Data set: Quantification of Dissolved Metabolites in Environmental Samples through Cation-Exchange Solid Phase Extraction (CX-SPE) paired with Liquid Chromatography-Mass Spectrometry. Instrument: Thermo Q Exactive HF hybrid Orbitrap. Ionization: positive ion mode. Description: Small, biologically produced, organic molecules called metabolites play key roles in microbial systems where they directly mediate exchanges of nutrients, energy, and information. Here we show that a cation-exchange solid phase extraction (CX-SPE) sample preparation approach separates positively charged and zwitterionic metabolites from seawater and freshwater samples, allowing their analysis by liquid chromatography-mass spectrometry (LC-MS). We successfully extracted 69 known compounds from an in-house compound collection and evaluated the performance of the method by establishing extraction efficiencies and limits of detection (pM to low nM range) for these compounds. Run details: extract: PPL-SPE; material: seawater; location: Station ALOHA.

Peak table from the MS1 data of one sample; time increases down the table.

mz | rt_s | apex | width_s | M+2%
195.088 | 245 | 2.2e4 | 44 | -
148.112 | 245 | 2.2e4 | 24 | -
357.967 | 245 | 2.1e4 | 13 | -
177.113 | 245 | 2.1e4 | 8 | -
412.254 | 246 | 4.7e4 | 25 | -
154.098 | 246 | 2.4e4 | 39 | -
410.183 | 246 | 2.3e4 | 7 | -
256.264 | 246 | 2.0e4 | 8 | -
289.176 | 246 | 1.9e4 | 10 | -
170.027 | 247 | 6.0e4 | 19 | -
246.243 | 247 | 5.3e4 | 301 | -
82.945 | 247 | 2.3e4 | 17 | -
218.211 | 247 | 2.1e4 | 7 | -
221.129 | 247 | 2.1e4 | 13 | -
335.159 | 247 | 2.1e4 | 5 | -
250.144 | 247 | 1.9e4 | 9 | -
210.185 | 247 | 1.9e4 | 13 | -
100.051 | 247 | 1.8e4 | 7 | -
320.171 | 247 | 1.8e4 | 12 | -
161.005 | 248 | 2.9e4 | 12 | -
493.327 | 248 | 2.4e4 | 9 | -
251.055 | 248 | 2.0e4 | 24 | -
82.053 | 248 | 1.7e4 | 8 | -
188.092 | 249 | 3.9e4 | 103 | -
398.265 | 249 | 2.3e4 | 9 | -
108.056 | 249 | 2.3e4 | 7 | -
174.113 | 249 | 2.0e4 | 14 | -
388.197 | 250 | 2.5e4 | 24 | -
245.113 | 250 | 2.3e4 | 25 | -
269.113 | 250 | 1.9e4 | 11 | -
386.181 | 250 | 1.8e4 | 5 | -
61.062 | 250 | 1.8e4 | 8 | -
119.086 | 250 | 1.7e4 | 22 | -
176.092 | 250 | 4.5e4 | 24 | -
233.915 | 250 | 2.4e4 | 35 | -
381.110 | 250 | 2.1e4 | 8 | -
170.081 | 250 | 1.9e4 | 14 | -
155.082 | 250 | 1.9e4 | 11 | -
447.161 | 251 | 2.6e4 | 41 | -
91.042 | 251 | 2.3e4 | 23 | -
318.170 | 251 | 2.2e4 | 9 | -
85.040 | 251 | 1.7e4 | 5 | -
239.103 | 251 | 1.7e4 | 10 | -
352.321 | 252 | 2.0e4 | 11 | -
251.985 | 253 | 2.0e4 | 30 | -
302.305 | 254 | 4.5e4 | 224 | -
370.186 | 254 | 2.6e4 | 112 | -
438.179 | 254 | 2.5e4 | 48 | -
109.102 | 254 | 2.1e4 | 21 | -
329.171 | 254 | 2.1e4 | 14 | -
410.374 | 254 | 2.0e4 | 16 | -
105.070 | 254 | 1.9e4 | 10 | -
206.103 | 255 | 2.5e4 | 8 | -
177.113 | 255 | 1.9e4 | 12 | -
124.040 | 255 | 1.7e4 | 14 | -
311.124 | 256 | 2.3e4 | 10 | -
255.134 | 256 | 2.2e4 | 13 | -
82.945 | 256 | 1.6e4 | 7 | -
183.113 | 257 | 3.9e4 | 21 | -
416.214 | 257 | 3.0e4 | 108 | -
252.049 | 257 | 2.5e4 | 28 | -
358.234 | 257 | 1.9e4 | 16 | -
422.202 | 258 | 2.9e4 | 7 | -
464.993 | 258 | 2.3e4 | 32 | -
265.118 | 258 | 2.2e4 | 13 | -
335.159 | 258 | 1.9e4 | 17 | -
250.144 | 258 | 1.8e4 | 13 | -
386.239 | 259 | 4.2e4 | 61 | -
366.211 | 259 | 3.2e4 | 197 | -
398.125 | 259 | 3.0e4 | 213 | -
204.124 | 259 | 1.9e4 | 9 | -
271.129 | 259 | 1.7e4 | 7 | -
297.145 | 260 | 2.2e4 | 8 | -
383.134 | 260 | 1.8e4 | 13 | -
227.103 | 260 | 1.8e4 | 11 | -
137.082 | 260 | 1.8e4 | 11 | -
108.081 | 260 | 1.7e4 | 6 | -
241.119 | 261 | 2.1e4 | 20 | -
318.155 | 261 | 1.9e4 | 35 | -
312.144 | 261 | 1.8e4 | 7 | -
353.207 | 262 | 3.7e4 | 218 | -
197.092 | 262 | 2.5e4 | 85 | -
277.140 | 262 | 2.2e4 | 14 | -
310.045 | 263 | 1.2e5 | 286 | -
247.166 | 263 | 2.5e4 | 30 | -
132.056 | 263 | 2.4e4 | 53 | -
109.102 | 263 | 2.4e4 | 15 | -
325.140 | 263 | 2.0e4 | 19 | -
141.114 | 263 | 2.0e4 | 17 | -
269.113 | 263 | 2.0e4 | 4 | -
310.311 | 263 | 1.7e4 | 11 | -
179.118 | 264 | 2.8e4 | 146 | -
316.176 | 264 | 2.6e4 | 13 | -
224.092 | 264 | 2.5e4 | 41 | -
288.144 | 264 | 2.2e4 | 82 | -
178.986 | 264 | 1.9e4 | 13 | -
708.511 | 265 | 2.2e4 | 24 | -
108.056 | 265 | 2.0e4 | 9 | -
493.327 | 265 | 1.9e4 | 18 | -
226.211 | 265 | 1.9e4 | 12 | -
192.102 | 266 | 3.1e4 | 104 | -
212.900 | 266 | 2.6e4 | 32 | -
255.207 | 266 | 2.2e4 | 29 | -
318.170 | 267 | 2.6e4 | 51 | -
61.049 | 267 | 2.0e4 | 10 | -
122.060 | 267 | 7.2e4 | 20 | -
102.067 | 268 | 6.5e4 | 11 | -
137.082 | 268 | 5.0e4 | 3 | -
91.042 | 268 | 2.2e4 | 38 | -
155.082 | 268 | 1.6e4 | 11 | -
331.201 | 269 | 2.4e4 | 29 | -
411.260 | 269 | 2.1e4 | 14 | -
243.134 | 269 | 2.0e4 | 18 | -
121.029 | 270 | 3.3e4 | 227 | -
464.172 | 270 | 3.2e4 | 16 | -
83.050 | 270 | 3.0e4 | 26 | -
180.160 | 270 | 2.9e4 | 61 | -
108.081 | 270 | 2.0e4 | 8 | -
121.076 | 270 | 2.0e4 | 9 | -
219.134 | 270 | 1.8e4 | 13 | -
329.171 | 270 | 1.7e4 | 12 | -
680.480 | 271 | 3.1e4 | 190 | -
157.142 | 271 | 2.4e4 | 17 | -
261.121 | 271 | 2.1e4 | 21 | -
85.040 | 271 | 1.8e4 | 19 | -
141.066 | 271 | 1.8e4 | 10 | -
253.118 | 271 | 1.8e4 | 8 | -
89.060 | 272 | 2.2e4 | 46 | -
251.139 | 273 | 2.5e4 | 20 | -
406.204 | 273 | 1.8e4 | 6 | -
259.166 | 274 | 2.7e4 | 57 | -
140.986 | 274 | 2.7e4 | 184 | -
95.050 | 274 | 2.3e4 | 53 | -
121.084 | 274 | 2.0e4 | 9 | -
235.913 | 274 | 1.6e4 | 8 | -
314.180 | 275 | 2.9e4 | 157 | -
247.129 | 275 | 2.6e4 | 27 | -
410.183 | 275 | 2.5e4 | 55 | -
302.138 | 275 | 2.3e4 | 46 | -
352.321 | 275 | 1.9e4 | 17 | -
111.081 | 275 | 1.8e4 | 8 | -
368.228 | 276 | 5.9e4 | 34 | -
578.274 | 276 | 2.5e4 | 27 | -
139.018 | 276 | 2.2e4 | 7 | -
412.992 | 276 | 2.2e4 | 9 | -
111.044 | 276 | 1.9e4 | 10 | -
289.248 | 276 | 1.8e4 | 8 | -
105.070 | 276 | 1.6e4 | 8 | -
438.193 | 277 | 4.5e4 | 23 | -
316.175 | 277 | 2.6e4 | 11 | -
371.229 | 277 | 2.5e4 | 62 | -
298.176 | 277 | 2.3e4 | 18 | -
178.986 | 277 | 2.3e4 | 15 | -
252.049 | 277 | 2.1e4 | 9 | -
357.967 | 277 | 2.1e4 | 8 | -
155.087 | 277 | 1.8e4 | 24 | -
172.097 | 277 | 1.7e4 | 9 | -
313.143 | 278 | 2.6e4 | 53 | -
218.103 | 278 | 2.1e4 | 12 | -
371.327 | 278 | 1.7e4 | 10 | -
217.107 | 279 | 1.9e4 | 8 | -
405.135 | 280 | 4.7e4 | 29 | -
93.034 | 280 | 2.8e4 | 231 | -
406.204 | 280 | 2.2e4 | 5 | -
406.056 | 280 | 2.0e4 | 9 | -
438.179 | 280 | 2.0e4 | 8 | -
265.118 | 280 | 1.9e4 | 19 | -
180.088 | 280 | 1.9e4 | 9 | -
103.039 | 280 | 1.8e4 | 6 | -
344.299 | 280 | 1.8e4 | 6 | -
245.113 | 280 | 1.7e4 | 8 | -
112.062 | 281 | 5.7e4 | 18 | -
120.056 | 281 | 3.8e4 | 16 | -
222.134 | 281 | 2.5e4 | 12 | -
70.041 | 281 | 2.3e4 | 5 | -
312.144 | 281 | 1.8e4 | 10 | -
172.884 | 282 | 6.4e4 | 12 | -
193.159 | 282 | 1.9e4 | 8 | -
158.118 | 283 | 1.8e4 | 8 | -
245.026 | 283 | 1.6e5 | 10 | -
383.972 | 283 | 4.6e4 | 12 | -
595.059 | 283 | 3.8e4 | 11 | -
153.066 | 283 | 2.3e4 | 41 | -
227.546 | 283 | 1.9e4 | 6 | -
108.081 | 284 | 2.3e4 | 15 | -
184.097 | 284 | 1.8e4 | 7 | -
113.060 | 284 | 1.6e4 | 8 | -
142.123 | 285 | 2.8e4 | 84 | -
410.374 | 285 | 2.7e4 | 89 | -
149.060 | 285 | 2.6e4 | 165 | -
384.156 | 286 | 5.4e4 | 31 | -
224.128 | 286 | 2.3e4 | 38 | -
382.150 | 286 | 2.2e4 | 35 | -
279.134 | 286 | 1.8e4 | 23 | -
117.114 | 287 | 1.5e5 | 206 | -
150.027 | 287 | 7.7e4 | 834 | -
180.109 | 287 | 4.4e4 | 10 | -
284.197 | 287 | 4.3e4 | 262 | -
170.060 | 287 | 3.9e4 | 12 | -
126.078 | 287 | 3.7e4 | 108 | -
234.185 | 287 | 2.6e4 | 19 | -
298.176 | 287 | 2.4e4 | 123 | -
148.112 | 287 | 2.2e4 | 10 | -
436.342 | 287 | 1.9e4 | 7 | -
392.192 | 287 | 1.8e4 | 5 | -
354.051 | 287 | 1.8e4 | 15 | -
140.107 | 288 | 6.1e4 | 20 | -
319.055 | 288 | 5.0e4 | 8 | -
358.234 | 288 | 2.6e4 | 25 | -
151.033 | 288 | 2.4e4 | 101 | -
227.184 | 288 | 2.3e4 | 16 | -
216.124 | 288 | 2.1e4 | 12 | -
108.045 | 288 | 2.0e4 | 11 | -
119.086 | 288 | 1.9e4 | 17 | -
274.093 | 288 | 1.8e4 | 13 | -
421.233 | 288 | 1.8e4 | 17 | -
492.324 | 289 | 6.2e4 | 277 | -
107.967 | 289 | 3.2e4 | 11 | -
289.176 | 289 | 2.4e4 | 8 | -
352.321 | 289 | 1.8e4 | 12 | -
180.113 | 289 | 1.8e4 | 19 | -
212.900 | 290 | 2.6e4 | 11 | -
354.336 | 290 | 2.2e4 | 11 | -
294.134 | 290 | 2.2e4 | 45 | -
121.076 | 291 | 2.3e4 | 12 | -
283.165 | 291 | 2.2e4 | 14 | -
143.118 | 291 | 2.1e4 | 10 | -
253.119 | 291 | 1.9e4 | 4 | -
134.118 | 292 | 5.0e4 | 18 | -
240.143 | 292 | 2.3e4 | 47 | -
300.144 | 292 | 1.9e4 | 10 | -
273.089 | 293 | 1.2e5 | 25 | -
169.097 | 293 | 2.4e4 | 53 | -
235.108 | 293 | 2.2e4 | 17 | -
139.018 | 293 | 2.1e4 | 11 | -
226.211 | 293 | 1.9e4 | 22 | -
244.191 | 294 | 9.5e4 | 327 | -
236.128 | 294 | 3.0e4 | 136 | -
211.295 | 294 | 2.5e4 | 11 | -
268.104 | 294 | 2.1e4 | 22 | -
82.049 | 294 | 1.7e4 | 4 | -
163.087 | 295 | 3.5e4 | 34 | -
141.139 | 295 | 3.3e4 | 186 | -
140.071 | 296 | 1.5e5 | 25 | -
422.203 | 296 | 1.7e4 | 9 | -
149.014 | 297 | 2.0e4 | 15 | -
310.310 | 297 | 1.8e4 | 11 | -
257.165 | 298 | 2.2e4 | 13 | -
406.204 | 298 | 2.2e4 | 7 | -
217.107 | 298 | 1.9e4 | 26 | -
166.080 | 298 | 1.1e5 | 28 | -
369.101 | 298 | 2.1e4 | 8 | -
384.978 | 298 | 2.0e4 | 8 | -
82.946 | 298 | 1.8e4 | 8 | -
135.097 | 299 | 8.1e4 | 21 | -
176.092 | 299 | 7.2e4 | 31 | -
121.084 | 299 | 5.0e4 | 19 | -
181.102 | 299 | 4.2e4 | 19 | -
540.535 | 299 | 2.8e4 | 177 | -
663.453 | 299 | 2.5e4 | 88 | -
198.113 | 299 | 2.1e4 | 18 | -
134.090 | 299 | 1.9e4 | 15 | -
243.134 | 299 | 1.6e4 | 7 | -
145.986 | 300 | 2.9e4 | 135 | -
144.928 | 300 | 2.1e4 | 26 | -
250.941 | 300 | 1.8e4 | 15 | -
318.155 | 300 | 1.8e4 | 9 | -
302.138 | 301 | 2.1e4 | 13 | -
136.103 | 301 | 1.6e4 | 12 | -
342.212 | 302 | 4.1e4 | 61 | -
89.108 | 302 | 2.7e4 | 80 | -
227.184 | 302 | 2.4e4 | 28 | -
261.121 | 302 | 2.3e4 | 24 | -
144.081 | 302 | 2.1e4 | 24 | -
394.234 | 302 | 1.8e4 | 17 | -
96.045 | 303 | 1.5e5 | 20 | -
105.045 | 303 | 1.5e5 | 59 | -
152.071 | 303 | 5.5e4 | 24 | -
103.055 | 303 | 5.4e4 | 17 | -
416.021 | 303 | 2.1e4 | 19 | -
105.070 | 303 | 2.0e4 | 8 | -
194.129 | 304 | 2.0e4 | 65 | -
234.185 | 305 | 2.0e4 | 7 | -
149.014 | 306 | 2.7e4 | 16 | -
212.899 | 306 | 2.5e4 | 11 | -
185.092 | 306 | 2.1e4 | 20 | -
397.398 | 306 | 2.0e4 | 8 | -
220.169 | 306 | 1.7e4 | 11 | -
198.185 | 307 | 2.4e4 | 104 | -
352.260 | 307 | 1.7e4 | 7 | -
294.134 | 308 | 2.3e4 | 10 | -
167.082 | 308 | 2.3e4 | 37 | -
493.327 | 308 | 2.1e4 | 30 | -
237.123 | 308 | 2.0e4 | 9 | -
245.113 | 308 | 1.8e4 | 11 | -
128.131 | 309 | 1.7e5 | 19 | -
445.383 | 309 | 4.8e4 | 113 | -
140.143 | 309 | 3.1e4 | 38 | -
371.229 | 309 | 2.2e4 | 11 | -
286.202 | 309 | 2.0e4 | 9 | -
391.190 | 309 | 2.0e4 | 24 | -
216.124 | 309 | 1.9e4 | 12 | -
279.159 | 309 | 1.9e4 | 8 | -
170.081 | 310 | 7.1e4 | 21 | -
127.125 | 310 | 4.4e4 | 14 | -
275.277 | 310 | 4.2e4 | 142 | -
180.160 | 310 | 2.1e4 | 11 | -
206.103 | 310 | 1.9e4 | 16 | -
121.076 | 311 | 2.1e4 | 8 | -
141.114 | 311 | 2.0e4 | 8 | -
320.171 | 311 | 2.0e4 | 16 | -
240.123 | 311 | 1.9e4 | 10 | -
224.092 | 311 | 1.6e4 | 5 | -
173.130 | 312 | 2.4e4 | 10 | -
108.081 | 312 | 2.0e4 | 4 | -
221.129 | 312 | 1.8e4 | 9 | -
226.211 | 312 | 1.8e4 | 10 | -
211.295 | 313 | 2.7e4 | 11 | -
82.049 | 313 | 1.7e4 | 5 | -
139.018 | 314 | 2.0e4 | 9 | -
100.087 | 314 | 1.9e4 | 6 | -
105.070 | 314 | 1.7e4 | 10 | -
182.118 | 315 | 1.9e4 | 27 | -
158.118 | 315 | 1.8e4 | 7 | -
213.160 | 315 | 1.8e4 | 16 | -
721.507 | 315 | 7.0e4 | 364 | -
442.275 | 315 | 5.0e4 | 158 | -
401.248 | 315 | 4.3e4 | 210 | -
151.092 | 315 | 2.9e4 | 38 | -
295.129 | 315 | 2.3e4 | 17 | -
488.306 | 315 | 2.2e4 | 27 | -
254.139 | 315 | 2.1e4 | 22 | -
309.145 | 315 | 2.0e4 | 10 | -
430.020 | 315 | 2.0e4 | 6 | -
256.264 | 315 | 1.9e4 | 26 | -
294.155 | 315 | 1.9e4 | 8 | -
243.134 | 315 | 1.8e4 | 8 | -
276.144 | 316 | 3.0e4 | 59 | -
154.098 | 316 | 2.9e4 | 72 | -
335.159 | 316 | 1.9e4 | 7 | -
135.044 | 316 | 1.8e4 | 16 | -
352.321 | 316 | 1.7e4 | 16 | -
145.076 | 317 | 2.4e4 | 64 | -
78.956 | 317 | 2.2e4 | 47 | -
164.107 | 317 | 2.1e4 | 31 | -
283.165 | 318 | 2.4e4 | 21 | -
67.030 | 318 | 2.0e4 | 49 | -
198.113 | 318 | 1.9e4 | 12 | -
406.204 | 319 | 2.5e4 | 35 | -
136.076 | 319 | 2.2e4 | 51 | -
172.097 | 319 | 2.0e4 | 16 | -
216.095 | 319 | 1.9e4 | 13 | -
212.165 | 320 | 2.2e4 | 23 | -
89.060 | 321 | 2.7e4 | 54 | -
410.182 | 321 | 2.6e4 | 30 | -
89.108 | 321 | 2.4e4 | 19 | -
316.176 | 321 | 2.2e4 | 16 | -
279.159 | 321 | 2.0e4 | 23 | -
253.118 | 321 | 1.6e4 | 8 | -
318.155 | 322 | 1.7e4 | 6 | -
312.276 | 323 | 4.8e4 | 348 | -
225.123 | 323 | 2.4e4 | 57 | -
227.212 | 324 | 1.0e5 | 297 | -
207.124 | 324 | 2.6e4 | 12 | -
177.113 | 324 | 2.1e4 | 11 | -
208.133 | 324 | 2.0e4 | 12 | -
224.128 | 324 | 2.0e4 | 15 | -
105.045 | 325 | 1.5e5 | 138 | -
292.014 | 325 | 6.4e4 | 275 | -
95.050 | 325 | 2.6e4 | 70 | -
87.045 | 325 | 2.4e4 | 21 | -
277.140 | 325 | 2.2e4 | 25 | -
421.234 | 325 | 2.0e4 | 8 | -
85.040 | 325 | 2.0e4 | 16 | -
256.155 | 325 | 1.8e4 | 11 | -
145.097 | 325 | 1.6e4 | 9 | -
126.078 | 326 | 3.4e4 | 46 | -
137.082 | 326 | 2.4e4 | 72 | -
267.134 | 326 | 2.2e4 | 11 | -
277.155 | 326 | 1.8e4 | 14 | -
120.056 | 326 | 1.8e4 | 6 | -
613.245 | 326 | 1.8e4 | 22 | -
505.120 | 326 | 1.7e4 | 8 | -
165.076 | 327 | 1.1e5 | 23 | -
210.134 | 327 | 8.3e4 | 25 | -
324.202 | 327 | 6.5e4 | 39 | -
187.058 | 327 | 5.8e4 | 26 | -
277.199 | 327 | 4.6e4 | 254 | -
255.207 | 327 | 2.5e4 | 66 | -
210.185 | 327 | 2.3e4 | 33 | -
506.205 | 327 | 2.3e4 | 63 | -
309.145 | 327 | 2.0e4 | 15 | -
354.051 | 327 | 2.0e4 | 11 | -
182.102 | 328 | 9.5e4 | 28 | -
99.081 | 328 | 4.0e4 | 17 | -
261.122 | 328 | 1.8e4 | 5 | -
108.081 | 328 | 1.7e4 | 16 | -
251.991 | 329 | 6.0e4 | 257 | -
174.149 | 329 | 3.8e4 | 23 | -
153.066 | 329 | 2.8e4 | 31 | -
